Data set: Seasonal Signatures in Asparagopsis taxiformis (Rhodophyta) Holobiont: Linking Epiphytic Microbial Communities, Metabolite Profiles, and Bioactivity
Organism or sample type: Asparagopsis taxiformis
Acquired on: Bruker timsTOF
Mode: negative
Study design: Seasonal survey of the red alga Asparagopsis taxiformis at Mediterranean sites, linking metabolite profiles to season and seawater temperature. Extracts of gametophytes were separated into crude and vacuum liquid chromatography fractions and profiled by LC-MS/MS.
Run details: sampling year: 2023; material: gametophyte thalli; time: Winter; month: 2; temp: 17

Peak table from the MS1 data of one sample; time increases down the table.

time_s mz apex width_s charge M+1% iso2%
415 376.908 1.3e3 13 - - -
417 644.724 1.7e3 9 - - -
417 270.943 1.4e3 13 - - -
417 383.810 1.3e3 4 - - -
417 221.155 1.1e3 11 - - -
419 236.756 1.6e3 5 - - -
419 166.958 1.5e3 18 - - -
419 181.134 1.3e3 5 - - -
421 352.863 1.7e3 92 - - -
421 184.968 1.4e3 7 - - -
422 274.182 3.2e3 9 - - -
422 194.906 2.0e3 94 - - -
422 118.927 1.3e3 8 - - -
423 419.106 2.0e3 5 - - -
423 394.852 1.4e3 19 - - -
425 555.285 2.5e3 8 - - -
425 174.841 1.4e3 35 - - -
426 353.201 3.3e3 4 - - -
426 666.887 2.0e3 6 - - -
426 269.212 2.0e3 6 - - -
426 286.891 1.5e3 15 - - -
427 297.244 1.2e3 4 - - -
428 638.874 1.5e3 7 - - -
430 340.723 2.8e3 7 - - -
430 338.725 2.7e3 8 - - -
431 126.936 3.3e3 34 - - -
432 235.134 2.5e3 6 - - -
433 350.752 2.2e3 12 - - -
433 352.751 2.1e3 9 - - -
433 634.957 2.0e3 5 - - -
433 696.536 1.2e3 12 - - -
435 708.572 2.4e3 15 - - -
435 648.552 2.3e3 13 - - -
435 178.845 2.2e3 10 - - -
435 646.554 2.2e3 11 - - -
435 443.209 2.1e3 5 - - -
435 184.823 2.0e3 19 - - -
435 706.574 1.9e3 12 - - -
435 180.842 1.7e3 10 - - -
436 380.677 2.3e3 6 - - -
